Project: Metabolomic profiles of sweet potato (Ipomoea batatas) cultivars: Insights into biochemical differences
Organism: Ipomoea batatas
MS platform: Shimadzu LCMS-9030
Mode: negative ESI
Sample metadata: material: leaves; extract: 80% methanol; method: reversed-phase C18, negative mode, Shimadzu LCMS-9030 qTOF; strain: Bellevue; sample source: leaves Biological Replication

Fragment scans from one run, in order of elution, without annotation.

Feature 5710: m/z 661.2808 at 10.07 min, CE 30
mz  int
110.093  12
152.997  58
171.006  83
199.134  69
255.233  100
279.234  34
433.239  44
658.738  10

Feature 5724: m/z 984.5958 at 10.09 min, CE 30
mz  int
277.218  100
278.216  67
380.124  50
497.827  51

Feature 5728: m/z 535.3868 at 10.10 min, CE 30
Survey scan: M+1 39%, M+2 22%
mz  int
489.380  100

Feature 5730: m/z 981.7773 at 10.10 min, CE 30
mz  int
161.045  4
235.082  5
277.217  100
305.090  4
379.125  39
397.136  56
415.147  7
657.350  35
675.361  26
935.577  11

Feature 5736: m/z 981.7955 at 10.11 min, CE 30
mz  int
179.056  5
235.083  5
277.217  100
305.089  4
379.125  36
397.136  67
415.147  11
657.351  39
675.361  25
935.574  10

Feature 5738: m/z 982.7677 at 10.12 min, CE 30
mz  int
277.217  100
278.222  42
379.126  34
380.129  18
397.135  70
398.141  38
657.348  22
658.355  47
676.368  28
936.583  15

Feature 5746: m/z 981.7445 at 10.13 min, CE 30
mz  int
161.046  4
235.083  5
277.217  100
277.317  5
379.126  47
397.136  77
415.147  13
657.351  43
675.361  32
935.576  11

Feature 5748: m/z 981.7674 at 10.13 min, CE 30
mz  int
179.057  4
235.083  8
277.217  100
277.314  4
379.126  44
397.136  69
415.147  13
657.350  50
675.362  28
935.579  9

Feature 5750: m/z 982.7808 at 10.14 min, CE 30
mz  int
277.218  100
278.222  59
379.125  46
380.130  20
397.137  73
398.138  32
657.353  23
658.355  49
675.362  15
676.366  26

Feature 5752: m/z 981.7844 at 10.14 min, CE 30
mz  int
125.023  5
235.082  7
277.217  100
287.077  4
379.125  39
397.136  69
415.146  13
657.351  45
675.362  27
935.576  12

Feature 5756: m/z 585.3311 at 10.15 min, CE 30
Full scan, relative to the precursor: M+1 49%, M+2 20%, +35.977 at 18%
mz  int
143.056  9
159.084  100

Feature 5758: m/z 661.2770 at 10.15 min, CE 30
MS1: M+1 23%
mz  int
152.995  36
171.006  55
199.134  21
255.233  100
657.345  15
661.269  24

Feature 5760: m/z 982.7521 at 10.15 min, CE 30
mz  int
277.217  100
278.221  47
379.125  44
380.128  19
397.136  68
398.139  28
657.350  27
658.356  40
675.358  16
676.367  26

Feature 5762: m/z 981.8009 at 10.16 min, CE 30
mz  int
125.025  4
235.083  8
277.218  100
305.091  5
379.125  46
397.136  76
415.145  10
657.349  39
675.361  25
935.574  11

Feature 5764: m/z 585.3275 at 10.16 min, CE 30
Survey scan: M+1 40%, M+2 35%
mz  int
143.052  10
159.084  100

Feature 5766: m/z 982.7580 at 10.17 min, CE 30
mz  int
277.218  100
278.221  60
379.124  52
380.128  22
397.135  91
398.140  32
657.352  32
658.354  53
676.366  31
936.580  21

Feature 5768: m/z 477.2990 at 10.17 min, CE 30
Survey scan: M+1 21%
mz  int
185.023  3
309.280  100

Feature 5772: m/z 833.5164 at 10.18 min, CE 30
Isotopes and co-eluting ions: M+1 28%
mz  int
391.225  7
787.616  21
833.519  100

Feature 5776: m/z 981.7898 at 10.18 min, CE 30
mz  int
161.045  4
235.083  7
277.217  100
305.088  6
379.126  42
397.136  64
415.146  11
657.351  36
675.361  24
935.576  10

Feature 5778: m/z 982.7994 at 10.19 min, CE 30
mz  int
235.082  10
277.217  100
278.221  45
379.126  42
380.128  18
397.136  70
398.139  33
657.353  24
658.353  32
676.364  28

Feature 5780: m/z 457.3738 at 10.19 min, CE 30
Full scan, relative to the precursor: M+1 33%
mz  int
313.258  22
385.316  100
457.372  60

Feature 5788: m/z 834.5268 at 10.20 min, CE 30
mz  int
834.520  100

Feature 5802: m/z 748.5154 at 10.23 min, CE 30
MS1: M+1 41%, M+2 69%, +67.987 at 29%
mz  int
712.539  100

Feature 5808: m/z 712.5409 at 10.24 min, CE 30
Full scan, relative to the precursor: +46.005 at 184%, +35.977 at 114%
mz  int
532.476  100

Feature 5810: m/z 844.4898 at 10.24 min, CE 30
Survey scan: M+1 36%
mz  int
100.934  70
130.945  100
232.408  12

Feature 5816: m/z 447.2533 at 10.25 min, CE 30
mz  int
279.234  100

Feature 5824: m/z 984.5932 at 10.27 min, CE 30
mz  int
277.219  86
398.139  100

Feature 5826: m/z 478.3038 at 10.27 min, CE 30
mz  int
309.278  22
310.285  100
390.419  9

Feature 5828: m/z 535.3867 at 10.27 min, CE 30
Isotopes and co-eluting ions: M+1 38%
mz  int
417.582  38
489.378  100

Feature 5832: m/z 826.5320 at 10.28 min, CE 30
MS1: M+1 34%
mz  int
112.985  100

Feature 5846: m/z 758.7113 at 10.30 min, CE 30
mz  int
101.024  4
119.035  8
143.035  4
179.056  6
532.474  44
550.486  19
712.538  100
712.690  3

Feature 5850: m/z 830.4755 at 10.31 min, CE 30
mz  int
116.929  100

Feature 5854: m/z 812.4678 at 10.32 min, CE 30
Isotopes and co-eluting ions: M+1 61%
mz  int
116.927  26
776.444  100
812.468  61

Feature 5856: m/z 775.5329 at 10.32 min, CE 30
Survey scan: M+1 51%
mz  int
174.690  100

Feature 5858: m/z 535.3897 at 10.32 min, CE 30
mz  int
489.381  100

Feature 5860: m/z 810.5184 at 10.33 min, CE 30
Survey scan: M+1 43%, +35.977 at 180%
mz  int
774.463  87
780.505  46
810.508  100

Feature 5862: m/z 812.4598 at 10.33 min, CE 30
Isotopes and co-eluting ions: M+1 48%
mz  int
116.929  45
646.698  10
765.421  11
776.447  100
812.467  87

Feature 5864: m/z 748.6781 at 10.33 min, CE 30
mz  int
179.055  5
271.229  4
532.475  24
550.484  10
712.540  100

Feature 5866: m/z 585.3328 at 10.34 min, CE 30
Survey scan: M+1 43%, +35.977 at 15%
mz  int
106.659  8
143.051  18
159.084  100

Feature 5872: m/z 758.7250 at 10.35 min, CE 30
mz  int
119.035  5
179.055  7
296.260  3
532.475  35
550.486  16
712.539  100

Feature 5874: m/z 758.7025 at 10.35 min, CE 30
mz  int
101.024  4
113.025  3
119.034  8
179.056  7
532.475  38
550.485  17
712.539  100
712.715  4

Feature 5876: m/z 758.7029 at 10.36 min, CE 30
mz  int
113.024  3
119.034  5
179.056  7
271.228  4
532.475  36
550.485  18
712.539  100
712.710  4

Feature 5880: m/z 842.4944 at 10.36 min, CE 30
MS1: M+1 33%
mz  int
128.949  100

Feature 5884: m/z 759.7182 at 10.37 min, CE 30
mz  int
113.024  4
119.035  5
179.056  5
532.478  5
533.478  36
551.489  14
713.543  100

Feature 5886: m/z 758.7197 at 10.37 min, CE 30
mz  int
101.024  4
113.024  4
119.035  6
161.046  3
179.056  6
532.474  41
550.486  18
712.538  100
712.713  4

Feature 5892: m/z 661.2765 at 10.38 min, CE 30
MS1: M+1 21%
mz  int
152.996  43
171.006  58
255.233  100
433.237  32
613.731  7
661.284  23

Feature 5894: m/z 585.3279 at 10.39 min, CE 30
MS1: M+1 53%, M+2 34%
mz  int
159.085  100

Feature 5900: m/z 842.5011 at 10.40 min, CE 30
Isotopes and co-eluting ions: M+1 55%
mz  int
128.949  100

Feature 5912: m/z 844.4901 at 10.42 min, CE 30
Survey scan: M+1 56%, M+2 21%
mz  int
100.933  47
130.944  100

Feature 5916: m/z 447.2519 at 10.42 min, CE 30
mz  int
279.234  100

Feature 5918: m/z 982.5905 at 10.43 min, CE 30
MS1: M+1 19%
mz  int
277.219  100
379.127  71
397.133  77

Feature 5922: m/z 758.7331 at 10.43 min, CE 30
mz  int
101.024  3
119.035  8
143.035  4
179.056  9
271.227  4
532.474  36
550.485  17
712.539  100
712.677  3

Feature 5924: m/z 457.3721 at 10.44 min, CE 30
mz  int
378.415  12
385.316  100
457.371  55

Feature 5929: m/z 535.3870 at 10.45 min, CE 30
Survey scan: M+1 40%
mz  int
307.328  100

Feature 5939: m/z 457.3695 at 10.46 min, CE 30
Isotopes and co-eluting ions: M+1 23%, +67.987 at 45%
mz  int
313.257  17
385.314  100
457.375  34

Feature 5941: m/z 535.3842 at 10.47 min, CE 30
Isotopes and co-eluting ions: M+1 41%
mz  int
489.379  100

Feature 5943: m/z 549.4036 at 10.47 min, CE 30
mz  int
539.959  100

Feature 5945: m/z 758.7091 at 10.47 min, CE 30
mz  int
119.035  7
179.056  7
271.229  3
532.474  34
550.486  14
712.539  100
712.680  3

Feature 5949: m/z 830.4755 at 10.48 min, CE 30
mz  int
116.928  100

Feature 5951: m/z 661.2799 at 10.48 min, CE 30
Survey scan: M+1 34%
mz  int
152.996  71
171.007  82
255.233  100
433.233  60
661.279  28

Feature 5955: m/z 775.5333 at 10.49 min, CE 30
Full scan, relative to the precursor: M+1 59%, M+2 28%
mz  int
636.755  100

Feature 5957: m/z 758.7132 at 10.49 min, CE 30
mz  int
101.025  4
113.025  4
119.034  7
143.034  4
179.056  8
532.474  38
550.484  21
712.539  100
712.682  3

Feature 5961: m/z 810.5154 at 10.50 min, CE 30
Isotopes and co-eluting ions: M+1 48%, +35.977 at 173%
mz  int
316.396  79
405.773  100
704.964  96

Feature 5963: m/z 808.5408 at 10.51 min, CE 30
mz  int
712.537  100

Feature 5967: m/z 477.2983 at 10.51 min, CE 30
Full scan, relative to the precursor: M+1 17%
mz  int
167.010  9
309.281  100

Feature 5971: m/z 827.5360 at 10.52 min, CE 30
mz  int
112.985  100
713.548  62

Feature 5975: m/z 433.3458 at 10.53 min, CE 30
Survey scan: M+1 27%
mz  int
265.159  43
344.806  12
433.349  100

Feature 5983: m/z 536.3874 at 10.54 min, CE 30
mz  int
238.133  100

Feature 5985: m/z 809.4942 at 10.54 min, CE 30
mz  int
341.467  100

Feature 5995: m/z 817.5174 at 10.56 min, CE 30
mz  int
275.201  64
277.218  100

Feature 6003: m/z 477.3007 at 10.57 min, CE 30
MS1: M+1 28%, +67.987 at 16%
mz  int
167.012  8
309.279  100

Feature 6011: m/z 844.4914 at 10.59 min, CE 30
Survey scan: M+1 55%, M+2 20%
mz  int
100.933  43
130.944  100

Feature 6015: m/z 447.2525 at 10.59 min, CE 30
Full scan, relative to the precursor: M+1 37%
mz  int
279.233  100

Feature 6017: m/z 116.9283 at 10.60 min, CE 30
mz  int
100.925  100

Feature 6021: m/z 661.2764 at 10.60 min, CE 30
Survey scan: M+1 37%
mz  int
152.995  38
171.006  31
255.234  100
661.280  23

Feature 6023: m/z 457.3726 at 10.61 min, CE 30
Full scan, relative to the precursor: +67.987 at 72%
mz  int
313.259  14
385.316  100
457.377  22

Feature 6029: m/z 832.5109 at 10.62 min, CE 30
mz  int
256.236  5
488.529  2
832.507  100

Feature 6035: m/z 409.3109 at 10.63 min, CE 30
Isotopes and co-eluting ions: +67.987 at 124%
mz  int
409.311  100

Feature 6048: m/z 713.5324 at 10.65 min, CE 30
mz  int
279.233  100
533.476  66
551.488  22

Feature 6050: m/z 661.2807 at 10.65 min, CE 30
mz  int
152.995  62
171.006  62
255.233  100
433.243  16

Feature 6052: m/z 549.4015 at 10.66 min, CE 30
mz  int
525.900  100

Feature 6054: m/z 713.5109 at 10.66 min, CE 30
mz  int
279.233  100
280.039  16

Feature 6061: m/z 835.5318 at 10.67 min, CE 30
mz  int
512.974  5
835.529  100

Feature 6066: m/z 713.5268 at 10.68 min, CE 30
mz  int
279.233  100
281.250  24
283.263  33
533.476  51

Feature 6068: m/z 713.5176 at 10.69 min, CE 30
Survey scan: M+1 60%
mz  int
279.233  100
465.703  8

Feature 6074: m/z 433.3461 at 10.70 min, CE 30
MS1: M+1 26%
mz  int
265.158  42
433.346  100

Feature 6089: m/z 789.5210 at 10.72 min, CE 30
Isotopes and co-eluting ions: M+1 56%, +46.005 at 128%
mz  int
145.681  9
277.217  30
279.234  33
789.521  100

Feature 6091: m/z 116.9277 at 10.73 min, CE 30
mz  int
100.925  100

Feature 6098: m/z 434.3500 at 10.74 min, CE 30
mz  int
434.349  100

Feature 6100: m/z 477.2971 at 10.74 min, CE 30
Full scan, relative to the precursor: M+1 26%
mz  int
167.012  17
309.279  100

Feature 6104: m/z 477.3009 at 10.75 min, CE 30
mz  int
309.279  100

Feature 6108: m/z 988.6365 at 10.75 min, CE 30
mz  int
218.190  77
278.227  42
283.265  34
397.139  100
942.628  46

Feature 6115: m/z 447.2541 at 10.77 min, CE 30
mz  int
269.567  5
279.234  100

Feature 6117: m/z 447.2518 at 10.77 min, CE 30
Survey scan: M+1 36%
mz  int
279.233  100

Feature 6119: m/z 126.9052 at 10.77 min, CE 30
mz  int
126.907  100

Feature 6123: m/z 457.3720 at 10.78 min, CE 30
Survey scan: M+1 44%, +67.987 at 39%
mz  int
385.315  100
457.370  46

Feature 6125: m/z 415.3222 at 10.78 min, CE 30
mz  int
145.030  14
415.324  100

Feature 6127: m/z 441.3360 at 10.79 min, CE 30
mz  int
145.029  37
441.336  100

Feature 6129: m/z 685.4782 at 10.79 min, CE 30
mz  int
277.218  66
278.220  30
279.231  100

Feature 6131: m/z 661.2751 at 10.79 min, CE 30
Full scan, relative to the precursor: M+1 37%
mz  int
152.995  46
171.007  21
255.232  100
266.293  11

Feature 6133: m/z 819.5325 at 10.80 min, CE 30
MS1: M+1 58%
mz  int
182.006  8
277.218  100

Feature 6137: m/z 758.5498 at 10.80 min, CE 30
mz  int
218.337  11
712.542  100

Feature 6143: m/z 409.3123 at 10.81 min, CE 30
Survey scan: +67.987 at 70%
mz  int
409.310  100

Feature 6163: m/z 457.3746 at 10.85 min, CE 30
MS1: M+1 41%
mz  int
119.530  7
367.308  14
385.315  100
457.371  38

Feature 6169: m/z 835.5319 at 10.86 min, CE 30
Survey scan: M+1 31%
mz  int
835.524  100

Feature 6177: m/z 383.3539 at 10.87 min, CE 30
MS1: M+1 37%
mz  int
337.349  100
383.353  30

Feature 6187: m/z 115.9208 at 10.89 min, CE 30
mz  int
101.135  100

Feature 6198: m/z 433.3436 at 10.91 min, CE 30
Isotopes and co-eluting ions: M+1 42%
mz  int
152.995  18
265.155  19
433.349  100

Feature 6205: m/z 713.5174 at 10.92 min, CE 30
mz  int
279.234  100
283.267  96
551.301  14

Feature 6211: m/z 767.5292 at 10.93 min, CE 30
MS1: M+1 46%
mz  int
767.525  100

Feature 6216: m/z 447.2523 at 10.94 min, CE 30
mz  int
279.232  100

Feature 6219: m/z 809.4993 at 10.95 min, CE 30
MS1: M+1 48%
mz  int
117.755  80
809.509  100

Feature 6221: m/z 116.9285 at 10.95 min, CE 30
mz  int
100.926  100

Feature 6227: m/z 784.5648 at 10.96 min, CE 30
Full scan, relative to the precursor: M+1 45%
mz  int
558.489  20
738.552  100

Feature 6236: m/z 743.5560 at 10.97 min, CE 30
mz  int
535.494  100
697.544  59

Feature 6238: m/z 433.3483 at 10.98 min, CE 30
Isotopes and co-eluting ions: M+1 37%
mz  int
433.345  100

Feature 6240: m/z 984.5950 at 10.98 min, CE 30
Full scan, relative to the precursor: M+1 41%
mz  int
279.231  51
379.120  54
397.136  100
658.347  44

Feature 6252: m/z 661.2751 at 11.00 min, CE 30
mz  int
152.996  43
171.007  16
255.233  100
289.949  7
372.974  7
